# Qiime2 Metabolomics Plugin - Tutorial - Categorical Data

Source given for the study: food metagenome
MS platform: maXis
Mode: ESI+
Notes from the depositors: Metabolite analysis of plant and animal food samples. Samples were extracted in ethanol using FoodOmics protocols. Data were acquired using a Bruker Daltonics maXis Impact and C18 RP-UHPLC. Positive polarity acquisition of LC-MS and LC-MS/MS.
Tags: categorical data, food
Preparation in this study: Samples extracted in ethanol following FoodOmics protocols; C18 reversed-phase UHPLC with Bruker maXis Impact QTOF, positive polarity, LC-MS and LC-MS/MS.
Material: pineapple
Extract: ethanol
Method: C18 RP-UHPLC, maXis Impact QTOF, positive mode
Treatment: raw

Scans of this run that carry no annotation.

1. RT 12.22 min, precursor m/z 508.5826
dominant [> 33 %]: [508.5821]
minor [≤ 8 %]: [506.5717]

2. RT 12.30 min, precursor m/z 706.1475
dominant [> 33 %]: [706.1464]
minor [≤ 8 %]: [690.4612]

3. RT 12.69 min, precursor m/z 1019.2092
dominant [> 33 %]: [1019.2172]
minor [≤ 8 %]: [311.2890]

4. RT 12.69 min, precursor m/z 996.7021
dominant [> 33 %]: [996.7045]
minor [≤ 8 %]: [283.2559	311.2998]

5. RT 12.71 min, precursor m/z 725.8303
dominant [> 33 %]: [725.8309]
intermediate [8–33 %]: [685.4438	722.4702	723.4905]
minor [≤ 8 %]: [148.9979	596.4789	599.4979	686.4438]

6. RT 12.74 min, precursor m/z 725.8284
dominant [> 33 %]: [725.8307]
intermediate [8–33 %]: [148.9972	685.4397	722.4835]
minor [≤ 8 %]: [574.4987	596.4711	597.4715	599.5118	686.4630	723.4993]

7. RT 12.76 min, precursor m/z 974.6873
dominant [> 33 %]: [974.6884]
minor [≤ 8 %]: [311.2915]

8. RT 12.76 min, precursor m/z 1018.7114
dominant [> 33 %]: [1018.7097]
minor [≤ 8 %]: [1018.1871]

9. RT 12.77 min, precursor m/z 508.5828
dominant [> 33 %]: [508.5815]
minor [≤ 8 %]: [507.3306]

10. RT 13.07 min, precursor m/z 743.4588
dominant [> 33 %]: [743.4585]
intermediate [8–33 %]: [148.9972	195.0026	465.2381	467.2509	621.4861]
minor [≤ 8 %]: [170.9813	301.2159	365.0975	443.2491	461.2025	487.2205	599.5052	741.4437]
